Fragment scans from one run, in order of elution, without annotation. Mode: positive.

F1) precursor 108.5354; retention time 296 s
77.9995:67 86.0073:100 87.0027:73 93.0228:85 98.0147:97 105.0311:100

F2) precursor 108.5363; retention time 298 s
96.0091:33 97.5242:12 98.5118:100 100.2999:5 101.3693:8 102.0238:9

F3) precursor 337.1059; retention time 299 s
113.0965:14 166.9759:13 204.9675:13 205.0021:15 257.0086:16 265.9707:14 291.9908:14 335.1458:14 335.2450:17 337.1019:100

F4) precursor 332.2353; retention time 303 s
95.0852:11 109.0995:6 112.1046:5 113.0590:100 148.0908:11 149.0572:8 151.1133:5 277.2143:8 321.1352:5 332.2348:44

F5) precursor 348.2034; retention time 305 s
113.0593:100 114.0655:10 129.0974:12 158.1243:11 167.0231:8 199.1498:10 268.9111:11 310.0990:9 318.9014:9 348.2035:15

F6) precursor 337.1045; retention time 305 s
149.0133:12 152.1196:11 180.9600:9 206.1478:9 242.0195:8 246.9373:8 294.9795:9 300.1003:10 327.8776:10 337.1060:100

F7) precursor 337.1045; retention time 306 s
96.0948:12 151.0974:8 158.0054:11 180.9577:9 259.0831:9 264.0174:8 264.9933:11 275.2146:12 306.1389:8 337.1088:100

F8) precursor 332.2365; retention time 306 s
91.0534:11 113.0586:15 117.9565:13 149.0602:50 202.0989:25 241.0293:13 249.0117:20 277.2337:14 278.3206:12 332.2369:100

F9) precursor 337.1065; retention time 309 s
108.9967:8 208.8544:8 219.1090:8 221.9659:8 256.9175:8 258.9208:8 296.8339:10 299.2333:9 313.0631:9 337.1048:100

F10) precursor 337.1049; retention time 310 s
186.9814:10 195.1102:7 212.8855:8 221.0046:8 254.0353:7 306.9396:7 335.1476:9 335.1877:8 335.2154:21 337.1056:100

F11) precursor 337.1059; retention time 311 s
144.0826:9 170.0248:8 183.9673:9 200.9547:7 235.9689:6 247.0815:6 258.9911:7 261.0072:7 321.2289:13 337.1032:100

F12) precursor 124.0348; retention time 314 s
106.0760:100 113.9612:30 114.0308:43

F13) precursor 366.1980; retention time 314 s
121.1035:18 172.1365:19 204.0052:16 230.8917:21 277.2165:100 295.2339:16 313.1757:30 320.7004:17 344.3737:16 349.2465:17

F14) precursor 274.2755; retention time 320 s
137.0737:4 177.0246:6 231.1261:3 232.9218:4 253.1134:4 255.2493:3 256.2625:11 268.9129:5 270.9537:5 274.2719:100

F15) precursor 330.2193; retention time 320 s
149.0614:21 192.1431:14 253.9634:12 276.2294:35 276.2662:13 286.1705:11 294.2446:54 295.2440:27 312.2136:18 330.2165:100

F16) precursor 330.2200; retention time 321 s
149.0632:10 188.1516:14 217.1441:9 220.9852:12 263.0385:13 282.1070:14 286.1853:10 294.2405:22 311.1931:11 330.2227:100

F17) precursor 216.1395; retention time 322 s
125.0638:6 131.9329:5 151.9367:6 158.0596:7 165.0069:8 178.9984:6 180.0713:7 203.1047:7 212.0300:6 216.1362:100

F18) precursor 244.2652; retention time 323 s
100.9893:11 107.9524:19 140.0663:8 149.0132:8 190.9691:10 203.0656:8 203.9499:9 207.0569:9 242.2853:13 244.2641:100

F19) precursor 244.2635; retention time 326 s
85.1011:6 151.0262:3 171.0446:10 173.0144:4 184.9559:5 193.0108:6 193.9849:6 220.9196:11 234.9782:7 244.2621:100

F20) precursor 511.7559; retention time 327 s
279.0365:19 335.0347:15 481.0125:9 481.0858:13 491.2504:10 491.7576:11 500.2497:100 500.7488:53 501.2525:13 501.7529:10

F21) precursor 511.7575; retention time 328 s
143.0039:18 176.1550:15 224.0404:18 229.0479:15 417.1406:17 424.4265:15 492.4708:18 500.2469:100 500.7592:43 501.7463:18

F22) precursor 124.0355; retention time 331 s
80.0483:51 82.0238:94 99.0176:100 120.9810:51

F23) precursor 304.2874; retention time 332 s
88.0737:9 97.0979:10 122.0825:9 133.0336:8 169.0367:9 250.9680:9 251.1132:10 257.8830:11 262.9898:15 304.2852:100

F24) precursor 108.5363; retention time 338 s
87.0055:100 95.0094:90 105.0287:92

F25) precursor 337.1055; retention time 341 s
151.0976:10 225.0697:9 235.1342:10 244.0928:8 250.9493:13 257.9134:8 276.9955:9 335.0460:10 335.2184:100 337.1053:37

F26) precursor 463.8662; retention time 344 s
394.3060:21 409.8346:100 410.3332:43 418.8376:76 419.3369:45 427.8425:78 428.3477:31 428.8592:18 436.8492:25 437.3512:17

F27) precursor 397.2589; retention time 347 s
147.0815:17 149.0578:20 163.1138:30 219.1418:12 219.1774:59 267.1211:78 285.1327:100 286.1451:18 323.1850:26 341.1992:24

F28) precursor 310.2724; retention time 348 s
132.0087:12 150.0097:13 157.9554:15 159.9707:11 181.0225:11 193.9913:12 235.1130:12 267.0098:13 273.9617:11 310.2684:100

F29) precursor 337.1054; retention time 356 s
189.1269:37 196.1043:42 204.9908:54 237.0978:37 241.1277:46 244.9955:40 282.9081:40 292.0246:39 307.2538:42 335.2176:100

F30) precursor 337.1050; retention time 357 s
167.0222:27 232.0874:26 272.1880:28 273.1018:26 305.8812:30 312.9139:28 313.2112:31 331.2171:38 331.8862:32 335.2241:100

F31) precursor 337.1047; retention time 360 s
194.8629:16 205.1535:14 236.0392:13 266.0803:16 311.0587:13 313.1948:13 326.7813:18 333.0664:14 335.2175:21 337.1046:100

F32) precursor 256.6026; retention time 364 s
107.0844:31 108.0858:18 135.0822:59 143.0051:16 156.0452:20 169.0632:18 236.0885:16 244.0721:25 245.0924:100 254.1066:50

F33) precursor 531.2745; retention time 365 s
119.0856:100 120.0891:9 133.0654:14 263.1292:13 397.2008:7 531.2754:27

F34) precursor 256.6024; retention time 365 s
119.0874:15 135.0813:100 144.9543:13 169.0500:28 178.0563:35 227.0859:21 236.0876:28 244.0768:14 245.0944:56 254.0991:19

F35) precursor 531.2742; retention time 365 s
119.0854:100 120.0886:8 133.0644:13 263.1283:13 397.2007:7 531.2744:29

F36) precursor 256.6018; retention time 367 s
133.0636:18 135.0791:16 143.0149:17 156.0436:16 157.0519:17 178.0557:27 225.0185:19 236.0873:36 245.0967:39 254.0978:100

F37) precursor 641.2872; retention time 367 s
119.0854:15 120.0873:5 175.0427:9 233.0734:10 300.1127:23 367.1494:25 368.1569:5 434.1877:100 434.6870:49 435.1887:12

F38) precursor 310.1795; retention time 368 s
91.0004:5 107.0859:6 123.0986:6 149.0125:8 204.8893:5 215.0545:6 261.2242:6 277.0557:9 278.1059:6 310.1786:100

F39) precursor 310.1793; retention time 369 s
131.0006:8 159.0088:7 213.0957:6 275.0893:9 279.2352:11 287.0823:9 290.1574:6 302.0834:8 307.9549:7 310.1788:100

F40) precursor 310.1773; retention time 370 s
131.0011:10 147.1121:15 213.1019:15 215.0233:16 222.9412:11 239.0195:12 266.1382:10 274.1367:17 295.1603:14 310.1754:100

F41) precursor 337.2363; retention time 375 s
169.0888:18 194.9501:17 251.0685:17 257.9632:17 272.2852:37 277.0809:26 296.2964:18 313.2155:26 322.9969:17 335.2272:100

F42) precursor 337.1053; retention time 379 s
184.9924:13 199.8479:16 228.9987:13 254.2489:13 257.0059:14 287.0901:18 303.2294:14 317.2162:19 335.2241:67 337.1076:100

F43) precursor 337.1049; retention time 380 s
109.0770:7 187.1141:9 189.1271:8 193.0849:8 233.1074:7 253.8876:8 263.0860:8 332.2133:11 335.2173:71 337.1042:100

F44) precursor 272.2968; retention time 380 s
131.0027:10 139.0833:13 146.0930:9 165.1258:10 206.0674:11 217.1937:9 218.1586:23 229.9219:12 249.1446:11 272.2958:100

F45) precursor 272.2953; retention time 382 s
97.0682:10 97.1091:15 148.9938:11 164.0716:12 195.0708:12 213.9213:14 216.0260:12 234.0604:10 263.0389:13 272.2939:100

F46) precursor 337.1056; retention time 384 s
176.9777:10 205.0085:16 208.1674:10 274.0742:12 276.9623:10 291.8569:9 299.1322:13 304.9848:11 335.2161:19 337.1028:100

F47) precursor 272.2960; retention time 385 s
85.1037:5 97.1018:7 128.9913:7 139.0367:26 206.0818:5 218.9776:6 222.0150:9 235.2086:13 253.2136:7 272.2953:100

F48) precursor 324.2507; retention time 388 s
136.9321:9 167.1237:8 210.2086:9 219.8766:11 262.1570:6 276.0947:6 277.1034:6 277.1756:7 313.8085:7 324.2490:100

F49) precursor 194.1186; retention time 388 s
121.0311:9 130.9850:10 133.1045:12 135.0400:14 149.0140:8 153.1019:10 170.9639:14 171.0831:10 185.0397:9 194.1182:100

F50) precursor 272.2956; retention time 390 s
166.0780:8 186.0860:10 206.0637:8 212.1055:12 229.0259:7 236.9244:6 241.1441:9 263.0134:6 264.0759:6 272.2964:100

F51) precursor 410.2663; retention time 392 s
130.0840:9 215.9913:8 235.0130:8 238.2521:43 239.2530:9 317.0937:13 336.2332:10 367.2222:11 408.2937:10 410.2671:100

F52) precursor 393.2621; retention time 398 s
205.0027:2 257.9766:2 313.2132:3 335.0350:2 342.9064:2 346.2153:3 359.0142:3 391.2470:15 391.3179:2 393.2606:100

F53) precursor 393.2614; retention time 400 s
149.0125:7 216.9610:4 227.2463:3 247.2468:3 258.8846:4 263.0592:4 299.2628:4 381.1657:4 391.2488:8 393.2639:100

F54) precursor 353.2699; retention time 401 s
91.0559:15 121.1081:13 123.1175:26 202.0228:15 221.0012:14 261.2208:56 262.2289:24 308.1033:15 351.1923:13 353.2751:100

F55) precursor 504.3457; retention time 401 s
104.1069:47 105.1049:7 184.0738:19 263.1673:5 298.8627:5 337.2009:6 361.2676:5 379.3348:8 411.7084:5 504.3490:100

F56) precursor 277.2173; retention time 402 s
79.0557:10 93.0695:15 99.0816:9 121.1087:9 131.0885:11 136.0092:10 180.9730:10 190.9586:10 234.0177:10 277.2195:100

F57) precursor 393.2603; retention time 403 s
307.1095:6 391.2483:100 393.2607:88

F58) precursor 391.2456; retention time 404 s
131.0025:3 134.9874:3 225.1849:3 274.1327:3 299.3185:3 343.1198:3 360.0186:4 369.9275:3 389.2386:7 391.2437:100

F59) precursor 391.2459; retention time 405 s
124.1238:3 158.0940:3 186.9153:4 204.1093:4 249.7256:5 263.9626:3 302.2218:4 357.1909:3 389.3459:5 391.2471:100

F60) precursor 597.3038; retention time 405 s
173.0212:5 263.2398:5 335.0705:6 337.2749:100 338.2790:19 339.2792:5 561.2872:8 579.2980:15 581.3079:6

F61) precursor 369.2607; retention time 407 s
85.0277:12 131.0775:5 147.1180:5 229.2070:5 284.1073:5 321.0798:4 340.0928:4 352.3298:4 367.2452:8 369.2612:100

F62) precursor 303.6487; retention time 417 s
91.0546:19 93.0714:20 104.1051:37 124.9981:27 136.9322:23 166.0583:19 172.9464:21 184.0741:100 210.9717:31 240.1014:31

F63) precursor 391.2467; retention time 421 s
135.1185:5 149.0231:11 186.9817:5 225.1991:6 231.0998:5 236.1489:6 313.2101:5 331.2345:5 389.2474:9 391.2505:100

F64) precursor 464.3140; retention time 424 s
151.1516:8 163.1481:7 173.0226:16 184.0707:6 290.2832:16 308.2900:10 444.2895:7 446.3002:11 462.2981:57 464.3108:100

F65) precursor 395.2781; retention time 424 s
85.0264:18 196.2523:5 279.1989:5 304.1377:6 335.1832:7 338.2004:5 367.0182:5 393.2568:32 393.7770:6 395.2757:100

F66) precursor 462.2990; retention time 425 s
95.0872:2 155.0122:2 173.0229:6 198.0515:3 247.2468:4 290.2837:24 291.2888:9 308.2935:13 444.2841:5 462.2987:100

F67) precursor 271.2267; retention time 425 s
81.0713:11 95.0834:10 97.0977:10 109.1048:22 123.1156:9 182.0775:9 235.2086:11 251.1357:9 253.2138:24 271.2256:100

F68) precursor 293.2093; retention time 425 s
85.1011:8 163.1443:8 198.9706:11 231.2170:8 240.1065:8 252.1954:9 271.1430:15 285.1671:9 290.8626:8 293.2083:100

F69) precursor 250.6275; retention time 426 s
118.9212:29 135.0039:34 136.9307:48 172.9523:100 190.9626:62 198.9781:27 210.9669:31 213.1138:35 240.0986:28 242.1135:30

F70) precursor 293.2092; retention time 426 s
95.0847:13 109.0997:13 135.0779:16 147.1142:18 198.9674:15 210.9797:13 213.1687:14 233.0489:17 291.2377:26 293.2050:100

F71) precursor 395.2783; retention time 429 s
215.9908:3 263.9801:3 283.2153:3 311.1887:6 329.1955:7 347.2106:5 375.2822:4 393.2010:3 393.2621:42 395.2771:100

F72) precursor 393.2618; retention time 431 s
172.9547:2 190.9619:2 244.1709:3 246.1229:2 293.1232:2 345.2017:3 353.2072:2 379.3082:3 391.2472:11 393.2602:100

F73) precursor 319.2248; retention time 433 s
95.0840:8 109.1024:5 196.0442:4 240.1090:6 246.9243:4 260.0383:4 295.1385:5 317.2145:13 317.3328:7 319.2245:100

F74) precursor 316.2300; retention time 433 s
81.0663:17 149.0610:16 184.0732:15 212.2449:23 228.9751:12 253.0945:12 279.2203:13 294.1472:18 314.1761:14 316.2317:100

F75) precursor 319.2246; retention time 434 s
184.0744:12 198.9689:8 221.1191:11 227.1215:8 301.2110:12 317.1146:14 317.2132:15 317.2338:19 317.3226:9 319.2238:100

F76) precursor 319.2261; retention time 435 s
240.1160:11 246.9872:9 264.8590:11 286.1486:10 296.1344:10 301.2076:9 306.1613:9 317.2081:13 317.2388:17 319.2269:100

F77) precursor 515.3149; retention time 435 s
86.0965:17 104.1062:52 140.0694:17 146.9820:10 184.0752:24 313.2743:25 459.2484:71 460.2564:19 478.3370:13 515.3173:100

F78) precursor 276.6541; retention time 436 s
81.0700:100 93.0692:26 95.0884:61 109.1020:36 123.1185:32 139.1095:19 149.1351:25 184.0744:23 187.1441:23 191.1389:24

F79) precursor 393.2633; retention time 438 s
123.0583:5 230.2825:5 312.1923:6 329.2027:9 342.1881:4 347.2115:6 348.2282:4 354.3086:6 391.2475:18 393.2633:100

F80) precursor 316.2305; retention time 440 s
140.9243:9 149.0600:21 212.2357:22 222.9988:8 236.2506:10 271.2261:13 278.1247:10 299.1960:8 312.0063:8 316.2308:100

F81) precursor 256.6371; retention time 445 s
115.0526:27 118.9200:58 136.9312:41 144.0838:23 172.9523:100 190.9593:38 214.1637:26 215.1649:31 238.7260:31 254.0121:34

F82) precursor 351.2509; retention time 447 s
111.1182:3 117.0488:3 121.1048:4 171.9990:4 213.1103:5 232.9952:4 253.0652:4 306.1494:3 349.2341:14 351.2520:100

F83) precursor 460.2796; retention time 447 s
176.9948:14 227.0298:13 235.1739:10 241.2181:10 316.1442:10 356.0107:10 417.2296:62 419.2434:13 437.2770:20 460.2842:100

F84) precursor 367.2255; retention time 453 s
117.0690:17 135.0069:13 190.1598:13 273.1966:17 349.2183:15 365.1408:100 365.2063:39 365.2471:27 365.2717:26 367.2247:87

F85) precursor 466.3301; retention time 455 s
155.0104:4 173.0221:10 292.3012:7 327.2932:6 423.2892:33 424.2917:7 448.3223:15 449.3175:4 464.3118:23 466.3306:100

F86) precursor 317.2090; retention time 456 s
81.0720:14 111.1299:16 150.0576:13 274.1826:11 293.0182:10 309.1860:12 311.1143:11 315.1601:11 315.1910:14 317.2066:100

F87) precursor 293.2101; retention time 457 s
82.0730:14 136.9269:16 141.9892:15 190.9578:12 207.1397:11 244.9497:12 251.2025:11 254.1277:14 290.9375:15 293.2094:100

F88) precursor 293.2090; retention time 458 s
136.9281:5 154.9390:9 194.9988:6 237.2123:6 250.9394:5 268.9243:6 271.0316:6 274.1699:6 277.2170:6 293.2088:100

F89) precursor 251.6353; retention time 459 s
95.0882:36 118.9225:34 123.1170:44 136.9332:85 154.9445:52 172.9508:32 174.9579:30 190.9636:100 224.1466:38 228.9783:39

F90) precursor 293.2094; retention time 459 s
95.0859:10 171.1044:10 185.1404:12 231.2208:11 252.1450:11 253.1421:15 262.0893:16 273.8654:12 274.1772:10 293.2080:100

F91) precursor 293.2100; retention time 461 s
151.1134:70 161.1293:32 172.9527:34 250.0089:27 262.9467:36 274.1712:100 277.2183:97 278.2250:28 283.1460:36 293.2113:91

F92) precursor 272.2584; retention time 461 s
86.0967:10 104.1084:17 136.9305:7 184.0767:11 216.9799:6 242.9428:6 244.2621:20 254.2458:11 254.9911:6 272.2581:100

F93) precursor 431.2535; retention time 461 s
337.2070:14 395.2737:100 396.2445:4 396.2853:17 400.3586:5 429.2253:4 429.2509:7 431.2530:86

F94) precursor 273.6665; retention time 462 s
83.0856:62 104.1055:56 112.9925:42 154.9378:46 184.0753:100 216.9695:54 216.9874:52 228.9778:50 244.2674:89 254.2466:60

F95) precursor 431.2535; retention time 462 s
104.1041:7 133.1039:4 184.0699:5 191.9943:4 337.1645:7 337.2051:8 395.2777:77 396.2825:22 429.2481:4 431.2539:100

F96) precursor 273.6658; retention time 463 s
104.1091:44 105.1071:15 136.9358:16 147.1170:15 184.0740:21 198.9691:21 216.9780:16 244.2639:100 245.2707:26 254.2512:39

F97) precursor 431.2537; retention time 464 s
185.0177:7 208.0482:7 315.1604:20 369.6855:9 384.9265:8 395.2768:75 396.2853:15 405.2733:8 429.2901:8 431.2552:100

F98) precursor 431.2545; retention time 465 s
120.0840:3 245.2297:3 268.7788:2 315.1653:5 337.2009:5 395.2789:56 396.2835:18 396.3210:3 429.2851:4 431.2531:100

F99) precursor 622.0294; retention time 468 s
245.9468:4 294.2383:4 349.2371:15 350.2446:6 413.9723:7 455.9911:5 475.9908:4 477.9877:6 619.3701:5 622.0263:100

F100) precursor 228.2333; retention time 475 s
88.0763:9 119.9755:12 145.1093:11 153.0693:10 188.9825:10 204.1430:10 212.9437:11 214.1509:10 215.1375:13 228.2351:100

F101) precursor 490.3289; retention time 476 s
190.0418:7 231.1032:7 235.2374:7 318.3129:28 319.3185:14 336.3338:18 397.1386:7 472.3381:8 487.2171:10 490.3295:100

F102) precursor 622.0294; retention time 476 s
230.8993:6 243.9393:7 274.9338:7 351.9663:7 353.1994:6 393.9773:5 477.9980:6 539.9955:13 558.0135:7 622.0287:100

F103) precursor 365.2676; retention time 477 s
185.9580:13 203.0596:11 215.9949:15 293.0689:13 307.1601:39 309.1814:11 313.0572:11 325.3103:12 363.2460:31 365.2693:100

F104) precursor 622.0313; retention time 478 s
265.0086:4 283.0154:5 323.2626:6 341.3062:10 443.2563:4 525.2815:5 540.0175:5 558.0160:6 606.3116:4 622.0295:100

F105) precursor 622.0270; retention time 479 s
245.9400:7 265.0151:13 283.0187:16 319.2216:6 341.3090:19 443.2593:16 461.2566:6 476.0030:7 540.0007:8 622.0281:100

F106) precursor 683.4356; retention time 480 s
459.2184:2 477.2375:4 495.2386:3 520.2405:2 597.3199:7 598.3311:3 639.2824:13 640.2772:3 680.4910:4 683.4369:100

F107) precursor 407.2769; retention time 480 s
112.9992:11 154.9379:7 168.0603:8 177.1138:7 228.9751:8 266.9534:7 344.1579:7 361.2203:7 405.1679:11 407.2789:100

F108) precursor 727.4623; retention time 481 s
169.0909:1 255.0971:1 493.8600:1 497.2496:1 562.2366:1 641.3482:1 723.5155:2 724.5096:3 725.5344:2 727.4615:100

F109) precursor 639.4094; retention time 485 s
142.0621:1 200.1059:1 483.2920:1 543.9690:1 555.3192:1 560.1533:1 624.6980:1 627.2343:1 636.4696:1 639.4075:100

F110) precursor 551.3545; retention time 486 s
149.0108:1 196.1121:4 199.0914:1 287.1460:1 317.1821:2 372.2453:14 372.7455:8 531.3810:1 548.2963:2 551.3550:100

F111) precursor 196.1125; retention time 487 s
93.0684:8 95.0868:10 131.0030:28 145.8973:8 147.1109:9 149.0125:39 149.1309:26 167.0240:72 193.1626:9 196.1119:100

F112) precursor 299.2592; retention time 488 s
81.0698:17 95.0862:19 109.1023:18 117.0589:10 137.1254:9 210.9717:9 235.2442:8 263.2379:13 288.1613:16 299.2566:100

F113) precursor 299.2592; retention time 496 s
83.0813:10 113.0942:16 154.9435:12 238.9619:9 242.9636:9 253.2522:9 262.1509:9 275.2625:9 279.2531:9 299.2636:100

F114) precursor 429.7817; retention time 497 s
95.0900:29 136.9294:22 149.0151:14 154.9430:71 172.9479:16 190.9614:22 317.1803:33 335.1767:21 373.1985:21 429.7809:100

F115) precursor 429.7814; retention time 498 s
118.9216:14 154.9419:33 172.9526:18 190.9630:40 335.1865:41 336.2000:19 354.3685:25 391.2220:26 427.7627:20 429.7825:100

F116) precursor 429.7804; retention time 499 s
136.9336:26 154.9409:40 172.9544:44 190.9649:40 210.9721:28 243.0508:25 335.1890:36 384.1954:28 391.2180:25 429.7779:100

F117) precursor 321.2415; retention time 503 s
107.0879:12 123.0097:9 157.0724:11 157.1044:9 172.9567:9 176.9953:9 231.0217:9 234.1393:15 315.1693:15 321.2370:100

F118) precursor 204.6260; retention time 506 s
79.0559:8 81.0691:13 95.0861:6 121.1036:6 131.0019:31 149.0117:47 166.9904:7 167.0235:32 193.1157:100 202.1203:9

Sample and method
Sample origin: Mus musculus
Acquired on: Bruker impact HD (Q-TOF)
Preparation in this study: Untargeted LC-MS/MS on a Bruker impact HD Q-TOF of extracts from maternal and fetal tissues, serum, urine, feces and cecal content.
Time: embryonic day 17.5
Material: maternal small intestine
Data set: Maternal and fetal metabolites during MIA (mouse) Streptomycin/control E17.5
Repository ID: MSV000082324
